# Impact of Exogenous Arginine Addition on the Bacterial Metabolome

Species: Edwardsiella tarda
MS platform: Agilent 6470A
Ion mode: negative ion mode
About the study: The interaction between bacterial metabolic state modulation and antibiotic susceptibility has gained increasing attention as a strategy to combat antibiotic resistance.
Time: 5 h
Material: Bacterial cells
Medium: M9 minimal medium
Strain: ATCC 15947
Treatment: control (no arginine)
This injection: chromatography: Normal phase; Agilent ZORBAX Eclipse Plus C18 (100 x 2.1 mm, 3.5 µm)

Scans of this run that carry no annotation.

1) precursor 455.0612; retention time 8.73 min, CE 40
Intense (above 25% of base peak):
227.2013 / 152.9948
Moderate (5-25%):
78.9578
Faint (below 5%):
227.0320 / 228.2046

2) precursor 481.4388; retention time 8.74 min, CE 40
Intense (above 25% of base peak):
253.2173
Moderate (5-25%):
152.9947 / 254.2203
Faint (below 5%):
78.9577 / 227.0319

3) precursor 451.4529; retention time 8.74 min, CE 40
Intense (above 25% of base peak):
254.2207 / 253.2171
Moderate (5-25%):
78.9578 / 196.0372 / 140.0107
Faint (below 5%):
255.2234 / 197.0406

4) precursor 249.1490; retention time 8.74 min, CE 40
Intense (above 25% of base peak):
249.1504 / 112.9844 / 205.1590
Moderate (5-25%):
79.9561
Faint (below 5%):
228.9892 / 180.9722 / 221.2067

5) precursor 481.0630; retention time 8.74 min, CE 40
Intense (above 25% of base peak):
253.2172
Moderate (5-25%):
152.9947
Faint (below 5%):
78.9577 / 254.2200

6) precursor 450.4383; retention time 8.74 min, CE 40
Intense (above 25% of base peak):
253.2172
Moderate (5-25%):
78.9578 / 196.0372 / 254.2203
Faint (below 5%):
140.0108

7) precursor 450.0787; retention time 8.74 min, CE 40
Intense (above 25% of base peak):
253.2170
Moderate (5-25%):
78.9578 / 196.0370 / 140.0105

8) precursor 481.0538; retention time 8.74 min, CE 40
Intense (above 25% of base peak):
253.2177
Moderate (5-25%):
152.9947
Faint (below 5%):
78.9577 / 227.0321 / 253.2419

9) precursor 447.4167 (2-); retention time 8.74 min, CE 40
Intense (above 25% of base peak):
174.9553 / 218.3029 / 242.9428 / 146.9598
Moderate (5-25%):
218.3282 / 174.9726 / 96.9685 / 78.9579 / 426.1487 / 97.1537 / 878.1948 / 524.2246 / 87.4028 / 250.9398 / 414.1640 / 67.0128 / 355.3251 / 341.7415

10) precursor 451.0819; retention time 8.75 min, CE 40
Intense (above 25% of base peak):
253.2171 / 254.2204
Moderate (5-25%):
78.9578 / 196.0372 / 140.0107
Faint (below 5%):
214.0479

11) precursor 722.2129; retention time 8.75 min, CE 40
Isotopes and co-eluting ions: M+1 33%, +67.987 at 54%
Intense (above 25% of base peak):
253.2169 / 450.2612 / 518.2498 / 112.9842
Moderate (5-25%):
78.9578 / 196.0370 / 691.7760 / 79.0668 / 264.7923
Faint (below 5%):
226.7438 / 140.0102 / 62.0761

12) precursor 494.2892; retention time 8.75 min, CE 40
Intense (above 25% of base peak):
297.2429 / 59.0126 / 494.2917 / 78.9577 / 152.9949 / 227.2007 / 218.2199 / 253.2175 / 196.0378
Moderate (5-25%):
218.1828 / 224.7836 / 140.0103 / 178.8835 / 196.8939 / 445.0529 / 315.2845 / 105.1006

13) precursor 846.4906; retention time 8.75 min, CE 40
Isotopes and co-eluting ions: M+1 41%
Intense (above 25% of base peak):
253.2170 / 450.2622 / 227.2011
Moderate (5-25%):
395.2198 / 78.9578 / 196.0371
Faint (below 5%):
140.0106 / 219.9717 / 254.2197 / 451.2659 / 253.2478

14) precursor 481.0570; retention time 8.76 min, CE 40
Intense (above 25% of base peak):
253.2171
Moderate (5-25%):
152.9947 / 78.9578
Faint (below 5%):
227.0319

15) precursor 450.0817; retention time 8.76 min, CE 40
Intense (above 25% of base peak):
253.2171
Moderate (5-25%):
78.9578 / 196.0372
Faint (below 5%):
140.0107 / 214.0477 / 254.2204

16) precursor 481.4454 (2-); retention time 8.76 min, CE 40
Intense (above 25% of base peak):
253.2173
Moderate (5-25%):
152.9946 / 254.2203
Faint (below 5%):
78.9577 / 227.0320

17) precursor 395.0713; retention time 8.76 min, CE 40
Intense (above 25% of base peak):
227.2015
Faint (below 5%):
228.2047 / 185.0208 / 78.9578

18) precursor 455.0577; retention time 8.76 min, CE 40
Intense (above 25% of base peak):
227.2011 / 152.9947
Moderate (5-25%):
78.9578
Faint (below 5%):
227.0319

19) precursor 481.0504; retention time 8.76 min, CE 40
Intense (above 25% of base peak):
253.2172
Moderate (5-25%):
152.9947
Faint (below 5%):
78.9578 / 227.0320

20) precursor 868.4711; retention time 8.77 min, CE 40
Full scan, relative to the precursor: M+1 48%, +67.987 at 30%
Intense (above 25% of base peak):
253.2171 / 227.2011 / 450.2626 / 395.2197
Moderate (5-25%):
78.9578 / 217.9745 / 868.4717 / 196.0377 / 140.0108
Faint (below 5%):
152.9952 / 214.0483 / 451.2731 / 253.1857 / 110.9839

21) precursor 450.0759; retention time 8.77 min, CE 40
Intense (above 25% of base peak):
253.2173
Moderate (5-25%):
78.9578 / 196.0373
Faint (below 5%):
140.0105 / 218.0922

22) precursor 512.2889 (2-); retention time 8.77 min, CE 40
Intense (above 25% of base peak):
267.2330 / 152.9946 / 512.2889
Moderate (5-25%):
78.9579 / 253.2182 / 303.4548 / 603.3388 / 757.3519 / 268.2382
Faint (below 5%):
196.0379 / 639.4828 / 480.2350 / 208.2984 / 453.1960 / 124.0595 / 146.3370 / 196.3179 / 80.3914

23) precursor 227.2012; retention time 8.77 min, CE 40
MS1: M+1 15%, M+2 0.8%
Intense (above 25% of base peak):
227.2013
Faint (below 5%):
217.9878

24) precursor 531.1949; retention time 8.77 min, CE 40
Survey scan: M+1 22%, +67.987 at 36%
Intense (above 25% of base peak):
227.2011 / 395.2197
Moderate (5-25%):
463.2061 / 78.9577
Faint (below 5%):
110.9838 / 167.0109 / 112.9842 / 185.0212

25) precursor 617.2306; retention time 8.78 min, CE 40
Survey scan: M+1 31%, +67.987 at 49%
Intense (above 25% of base peak):
253.2168 / 481.2563
Moderate (5-25%):
152.9951 / 78.9580 / 130.9431 / 115.9195 / 549.2469 / 254.2205
Faint (below 5%):
442.3113 / 481.3294 / 473.1499 / 445.9720 / 195.8323 / 112.9827 / 188.1433 / 59.9304

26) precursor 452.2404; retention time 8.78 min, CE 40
Intense (above 25% of base peak):
227.2011 / 255.2233 / 253.2171 / 254.2204 / 78.9578 / 152.9947
Moderate (5-25%):
112.9842 / 196.0372 / 224.0324
Faint (below 5%):
140.0109 / 198.0417 / 197.0405 / 80.9620 / 228.2046 / 248.9609 / 221.2425

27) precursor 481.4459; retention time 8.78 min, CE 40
Intense (above 25% of base peak):
253.2171
Moderate (5-25%):
152.9946
Faint (below 5%):
78.9578 / 254.2203 / 227.0322

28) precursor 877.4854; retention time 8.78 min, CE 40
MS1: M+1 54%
Intense (above 25% of base peak):
253.2170 / 481.2567
Moderate (5-25%):
218.2153 / 152.9945 / 78.9578
Faint (below 5%):
254.2207 / 482.2604 / 481.1756 / 218.1898 / 227.0310

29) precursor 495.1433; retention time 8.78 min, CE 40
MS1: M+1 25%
Intense (above 25% of base peak):
495.1455 / 78.9578 / 196.8942 / 178.8833
Moderate (5-25%):
193.9064 / 179.8913 / 152.9949 / 194.9148 / 180.8987 / 99.9244 / 110.9842 / 267.2324 / 115.9187 / 116.9268 / 218.1851 / 227.2004 / 210.9093
Faint (below 5%):
164.9946

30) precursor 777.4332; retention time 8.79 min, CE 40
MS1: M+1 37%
Intense (above 25% of base peak):
152.9946 / 381.2044 / 78.9578
Moderate (5-25%):
227.2009 / 395.2201 / 96.9685
Faint (below 5%):
219.0331 / 219.0125 / 219.0531 / 153.0157

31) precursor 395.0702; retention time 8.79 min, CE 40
Intense (above 25% of base peak):
227.2015
Faint (below 5%):
228.2048 / 78.9577 / 110.9840 / 185.0210

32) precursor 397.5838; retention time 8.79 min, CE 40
Intense (above 25% of base peak):
229.2072 / 227.2012 / 228.2045
Faint (below 5%):
96.9588 / 78.9578 / 230.2096 / 110.9840 / 187.0256 / 185.0207

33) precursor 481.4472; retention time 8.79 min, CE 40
Intense (above 25% of base peak):
253.2171
Moderate (5-25%):
152.9947 / 78.9578
Faint (below 5%):
254.2204 / 227.0321

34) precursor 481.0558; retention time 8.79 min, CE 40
Intense (above 25% of base peak):
253.2171
Moderate (5-25%):
152.9948
Faint (below 5%):
78.9577 / 227.0320

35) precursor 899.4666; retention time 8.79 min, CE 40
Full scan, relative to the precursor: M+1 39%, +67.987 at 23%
Intense (above 25% of base peak):
253.2169 / 481.2567
Moderate (5-25%):
152.9949 / 227.2010 / 78.9576 / 217.9086
Faint (below 5%):
899.4666 / 254.2215 / 395.2219 / 217.8816 / 482.2620 / 481.1744

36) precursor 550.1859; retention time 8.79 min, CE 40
Intense (above 25% of base peak):
254.2204 / 482.2597 / 253.2171 / 78.9578 / 152.9948
Moderate (5-25%):
550.1852 / 115.9193 / 130.9429 / 196.8935 / 99.9243 / 116.9195 / 131.9425 / 178.8824 / 514.1658 / 179.8908
Faint (below 5%):
450.2614 / 141.9588 / 100.9320

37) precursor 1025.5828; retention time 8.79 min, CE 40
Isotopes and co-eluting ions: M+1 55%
Intense (above 25% of base peak):
152.9947 / 78.9578 / 267.2328
Moderate (5-25%):
1025.5857 / 560.2990
Faint (below 5%):
253.2156 / 96.9678 / 268.2354 / 603.3400 / 694.0972 / 140.0098 / 196.0366 / 421.2356 / 621.3575 / 147.1155 / 150.9788

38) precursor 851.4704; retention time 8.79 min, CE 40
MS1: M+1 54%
Intense (above 25% of base peak):
227.2012 / 455.2415 / 152.9944
Moderate (5-25%):
78.9576 / 224.7867 / 312.2522 / 83.0093 / 589.4041 / 321.3138 / 325.0372 / 128.8374 / 224.8153

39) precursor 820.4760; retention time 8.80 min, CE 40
Intense (above 25% of base peak):
227.2009 / 424.2468
Moderate (5-25%):
395.2202 / 78.9576 / 218.2721
Faint (below 5%):
196.0370 / 367.4525 / 166.8013 / 120.0249 / 166.8252 / 340.7942 / 350.1479

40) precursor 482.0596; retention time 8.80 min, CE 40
Intense (above 25% of base peak):
253.2171 / 254.2204
Moderate (5-25%):
152.9946 / 78.9578
Faint (below 5%):
227.0322 / 245.0428

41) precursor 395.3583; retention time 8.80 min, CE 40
Intense (above 25% of base peak):
227.2014
Faint (below 5%):
228.2046 / 78.9577 / 185.0212 / 110.9839

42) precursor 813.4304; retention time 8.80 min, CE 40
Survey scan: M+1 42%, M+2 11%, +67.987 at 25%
Intense (above 25% of base peak):
227.2014 / 395.2198
Moderate (5-25%):
813.4315
Faint (below 5%):
78.9578 / 110.9840 / 185.0211 / 228.2042

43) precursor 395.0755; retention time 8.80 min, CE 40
Intense (above 25% of base peak):
227.2013
Faint (below 5%):
78.9577 / 185.0210 / 110.9838

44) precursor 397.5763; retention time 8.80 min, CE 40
Intense (above 25% of base peak):
229.2073 / 227.2012 / 228.2046
Faint (below 5%):
78.9578 / 230.2095 / 110.9840 / 96.9587 / 187.0254 / 185.0211

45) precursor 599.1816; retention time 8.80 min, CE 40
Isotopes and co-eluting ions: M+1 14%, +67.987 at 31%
Intense (above 25% of base peak):
227.2011 / 395.2199 / 463.2072
Moderate (5-25%):
112.9843
Faint (below 5%):
78.9577 / 110.9839 / 167.0102 / 228.2043 / 185.0204

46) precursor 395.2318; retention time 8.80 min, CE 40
Intense (above 25% of base peak):
227.2014
Faint (below 5%):
228.2053 / 78.9578 / 185.0213 / 110.9841

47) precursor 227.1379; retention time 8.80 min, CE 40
Intense (above 25% of base peak):
227.2013
Faint (below 5%):
227.2540 / 227.1348 / 227.2422 / 227.1457

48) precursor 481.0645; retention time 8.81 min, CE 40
Intense (above 25% of base peak):
253.2171
Moderate (5-25%):
152.9948
Faint (below 5%):
78.9577 / 227.0327

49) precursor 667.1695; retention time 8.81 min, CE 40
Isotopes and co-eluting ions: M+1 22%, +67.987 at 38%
Intense (above 25% of base peak):
227.2009 / 463.2077 / 112.9843
Moderate (5-25%):
395.2191
Faint (below 5%):
227.1750 / 531.1915 / 78.9580 / 228.2042 / 167.0098 / 110.9841 / 152.9937 / 246.0799 / 415.1177 / 449.3297 / 84.0132 / 105.1165

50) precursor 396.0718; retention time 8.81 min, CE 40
Intense (above 25% of base peak):
227.2017 / 228.2047
Faint (below 5%):
78.9578 / 110.9840 / 185.0211

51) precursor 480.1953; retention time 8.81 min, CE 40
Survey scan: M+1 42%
Intense (above 25% of base peak):
253.2174
Moderate (5-25%):
152.9947 / 227.2010 / 78.9577
Faint (below 5%):
61.9871 / 227.0320 / 480.1958

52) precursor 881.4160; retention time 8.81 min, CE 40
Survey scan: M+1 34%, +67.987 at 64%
Intense (above 25% of base peak):
227.2011 / 395.2197
Moderate (5-25%):
463.2082 / 813.4330 / 78.9578
Faint (below 5%):
110.9838 / 185.0212 / 228.2045

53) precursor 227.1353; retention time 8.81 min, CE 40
Intense (above 25% of base peak):
227.1333 / 219.0127 / 219.0324

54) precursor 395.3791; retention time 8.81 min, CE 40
Intense (above 25% of base peak):
227.2014
Moderate (5-25%):
228.2049
Faint (below 5%):
185.0209 / 78.9577 / 110.9839

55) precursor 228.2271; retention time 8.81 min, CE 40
Intense (above 25% of base peak):
57.0499 / 218.0859 / 218.1130

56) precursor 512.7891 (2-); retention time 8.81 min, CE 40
Intense (above 25% of base peak):
267.2329 / 152.9948
Moderate (5-25%):
78.9578 / 268.2353 / 512.7885 / 218.0783 / 757.3470 / 253.2179
Faint (below 5%):
267.2655 / 218.1161 / 196.0366 / 153.9976 / 140.0105 / 227.2026 / 603.3411 / 912.2870 / 700.4814 / 803.2467

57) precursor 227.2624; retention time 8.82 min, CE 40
Intense (above 25% of base peak):
56.7990

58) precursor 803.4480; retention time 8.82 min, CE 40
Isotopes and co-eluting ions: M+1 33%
Intense (above 25% of base peak):
152.9947 / 407.2195 / 78.9578 / 227.2011
Moderate (5-25%):
395.2198 / 218.0386 / 463.2072 / 112.9842 / 218.0122 / 96.9684
Faint (below 5%):
171.0052 / 152.9735 / 531.1944 / 408.2265 / 248.9599

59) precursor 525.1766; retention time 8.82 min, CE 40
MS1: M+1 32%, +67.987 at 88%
Intense (above 25% of base peak):
479.1746 / 78.9578 / 167.0105 / 268.9744 / 347.1304 / 164.9256
Moderate (5-25%):
110.9840 / 136.9314 / 194.9373 / 227.2009 / 250.9627 / 522.2283 / 391.1190

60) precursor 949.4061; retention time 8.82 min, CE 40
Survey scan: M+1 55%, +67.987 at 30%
Intense (above 25% of base peak):
227.2010 / 395.2193
Moderate (5-25%):
463.2074 / 813.4287
Faint (below 5%):
78.9576 / 219.0306 / 112.9842 / 228.2040 / 185.0209 / 110.9837 / 219.0104 / 219.0509

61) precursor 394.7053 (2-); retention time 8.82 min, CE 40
Intense (above 25% of base peak):
227.2012
Faint (below 5%):
185.0208 / 78.9578

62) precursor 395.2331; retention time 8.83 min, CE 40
Intense (above 25% of base peak):
227.2014
Faint (below 5%):
185.0212 / 78.9577 / 110.9839

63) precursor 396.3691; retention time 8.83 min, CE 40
Intense (above 25% of base peak):
228.2048 / 227.2012
Faint (below 5%):
229.2073 / 78.9578 / 185.0210 / 110.9839

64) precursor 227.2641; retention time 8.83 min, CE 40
Intense (above 25% of base peak):
56.7990

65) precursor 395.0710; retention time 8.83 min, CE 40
Intense (above 25% of base peak):
227.2015
Faint (below 5%):
78.9578 / 185.0210 / 110.9840

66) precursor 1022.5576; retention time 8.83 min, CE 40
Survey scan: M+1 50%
Intense (above 25% of base peak):
267.2326 / 626.3311
Moderate (5-25%):
152.9947 / 464.2795 / 78.9576 / 196.0378 / 627.3388 / 268.2361
Faint (below 5%):
122.0003 / 267.2654 / 268.0590 / 140.0099 / 401.8134

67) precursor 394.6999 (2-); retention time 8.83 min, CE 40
Intense (above 25% of base peak):
227.2013
Faint (below 5%):
185.0211

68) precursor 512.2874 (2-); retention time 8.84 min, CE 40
Intense (above 25% of base peak):
267.2326 / 512.2871 / 152.9948 / 218.0396
Moderate (5-25%):
78.9578 / 757.3514 / 268.2370 / 253.2188
Faint (below 5%):
603.3470 / 303.4389 / 701.1733 / 267.3143 / 131.9397 / 468.0218 / 276.9997 / 862.7783 / 115.3629 / 94.3596

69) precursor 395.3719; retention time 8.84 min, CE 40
Intense (above 25% of base peak):
227.2014
Moderate (5-25%):
228.2046
Faint (below 5%):
78.9578 / 185.0213

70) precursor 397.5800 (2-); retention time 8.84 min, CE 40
Intense (above 25% of base peak):
229.2072 / 227.2012 / 228.2046
Faint (below 5%):
230.2094 / 78.9578 / 110.9841 / 185.0207 / 187.0251

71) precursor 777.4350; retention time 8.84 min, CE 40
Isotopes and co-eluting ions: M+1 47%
Intense (above 25% of base peak):
152.9947 / 381.2039 / 78.9577 / 227.2007
Moderate (5-25%):
395.2182 / 221.7727 / 96.9681
Faint (below 5%):
221.7523 / 150.9801 / 694.8571 / 221.8217 / 698.8559 / 59.9924 / 101.1322 / 453.9121 / 359.9665 / 415.2886

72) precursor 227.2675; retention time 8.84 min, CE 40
Intense (above 25% of base peak):
227.2014
Faint (below 5%):
227.1475 / 227.2707 / 227.1583

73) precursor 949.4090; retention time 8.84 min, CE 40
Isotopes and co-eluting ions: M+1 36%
Intense (above 25% of base peak):
227.2010 / 395.2195
Moderate (5-25%):
463.2074 / 217.7534 / 813.4360
Faint (below 5%):
217.7805 / 78.9577 / 112.9846 / 228.2042 / 110.9838

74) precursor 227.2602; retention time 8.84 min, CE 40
Intense (above 25% of base peak):
227.2019
Faint (below 5%):
227.2565 / 227.1311 / 227.2454
